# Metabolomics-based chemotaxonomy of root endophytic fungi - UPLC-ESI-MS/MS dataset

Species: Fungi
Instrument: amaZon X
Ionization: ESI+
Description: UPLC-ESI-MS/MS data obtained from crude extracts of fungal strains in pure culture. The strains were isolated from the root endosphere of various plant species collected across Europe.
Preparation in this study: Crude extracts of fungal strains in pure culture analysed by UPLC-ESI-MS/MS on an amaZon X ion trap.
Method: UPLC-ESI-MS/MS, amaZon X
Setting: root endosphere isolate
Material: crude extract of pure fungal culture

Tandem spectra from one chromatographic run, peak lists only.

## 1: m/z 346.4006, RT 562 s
130.0704=11 | 131.0612=3 | 170.0887=2 | 172.0181=5 | 173.0508=4 | 175.1371=9 | 184.0916=2 | 187.1749=3 | 191.1198=4 | 217.1524=4 | 316.1696=2 | 318.1913=29 | 319.1661=6 | 328.1677=100 | 329.1803=22

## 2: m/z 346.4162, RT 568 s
130.0583=17 | 155.9990=5 | 163.1646=8 | 172.0284=9 | 173.1140=7 | 175.1209=12 | 184.0498=5 | 187.1381=7 | 191.1666=6 | 199.1238=6 | 217.1392=5 | 255.2340=47 | 256.2604=13 | 283.2101=4 | 318.1768=24 | 327.1771=7 | 328.1527=100 | 329.1914=25

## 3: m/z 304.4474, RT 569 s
135.0798=3 | 187.0711=3 | 203.1395=3 | 212.2124=100 | 213.2087=7 | 225.1139=4 | 229.1568=2 | 257.2408=7 | 266.2559=5 | 267.2001=5 | 273.1552=3 | 276.7399=3 | 280.8011=6 | 284.2827=68 | 285.2487=47 | 286.1735=5 | 287.0721=3 | 289.1614=3

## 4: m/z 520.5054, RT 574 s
184.0425=100 | 185.0477=7 | 502.3044=86 | 503.3088=28 | 504.2554=6

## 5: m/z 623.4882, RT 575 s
312.9594=6 | 351.0958=11 | 369.1173=54 | 370.1095=9 | 423.1730=100 | 424.1672=21 | 441.1714=22 | 477.2290=50 | 478.2128=17 | 495.2656=43 | 496.1688=16 | 551.1520=71 | 552.2764=21 | 553.2471=6 | 569.1769=81 | 570.1858=14 | 578.6539=6 | 605.3370=9

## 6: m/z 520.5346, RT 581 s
184.0818=50 | 185.1108=4 | 460.2474=2 | 461.1988=2 | 500.3148=3 | 501.2254=3 | 502.2856=100 | 503.2919=33 | 504.2784=4

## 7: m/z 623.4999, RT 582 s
369.1756=76 | 423.1523=61 | 456.4540=43 | 457.3737=39 | 477.1447=32 | 478.3083=32 | 496.3472=32 | 551.2375=65 | 569.2014=100 | 576.1475=28 | 578.2058=45 | 592.2874=48 | 593.2286=32 | 604.3098=33 | 604.9003=31 | 605.2953=48 | 606.2593=42 | 606.6085=27

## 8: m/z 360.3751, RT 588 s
130.0971=4 | 147.0669=3 | 156.0806=6 | 170.0768=4 | 175.1669=18 | 177.1509=12 | 186.0898=6 | 189.1829=5 | 203.2142=4 | 205.1606=5 | 219.1796=3 | 316.2053=3 | 325.1297=3 | 330.2384=3 | 332.1746=35 | 341.1915=5 | 342.1679=100 | 343.1684=11

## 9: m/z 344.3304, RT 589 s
102.1316=35 | 120.1372=96 | 155.9760=12 | 159.1583=22 | 213.1369=13 | 246.0427=12 | 268.2858=13 | 274.1385=15 | 282.2380=17 | 286.0754=26 | 288.1442=43 | 297.2706=31 | 298.3717=15 | 300.2896=100 | 301.1547=13 | 324.1866=17 | 326.1742=17 | 328.2285=33

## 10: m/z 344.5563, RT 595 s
102.1339=42 | 103.1204=5 | 120.1134=100 | 121.0688=10 | 183.0219=6 | 230.1622=3 | 240.2720=3 | 282.3537=10 | 284.2744=3 | 290.2716=4 | 298.2310=5 | 298.9603=3 | 300.3045=57 | 301.0433=4 | 301.3190=8 | 325.2477=6 | 327.1242=10 | 327.3312=3

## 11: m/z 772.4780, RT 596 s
411.1064=11 | 413.1087=34 | 415.1369=15 | 562.1536=9 | 580.1512=12 | 596.1334=19 | 598.1313=27 | 609.1337=100 | 610.1233=57 | 611.0883=11 | 624.1419=12 | 724.2627=27 | 725.2248=12 | 742.2688=47 | 743.2397=19 | 754.2909=21 | 755.2465=10 | 757.2290=16

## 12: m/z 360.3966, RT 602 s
130.0930=3 | 147.1908=2 | 156.0474=4 | 170.0641=5 | 175.1941=32 | 176.2206=3 | 177.2078=11 | 186.1014=9 | 187.1895=3 | 203.2189=2 | 205.2302=4 | 213.2013=3 | 276.1662=2 | 288.1322=4 | 332.2065=32 | 333.2288=7 | 342.1961=100 | 343.1774=26
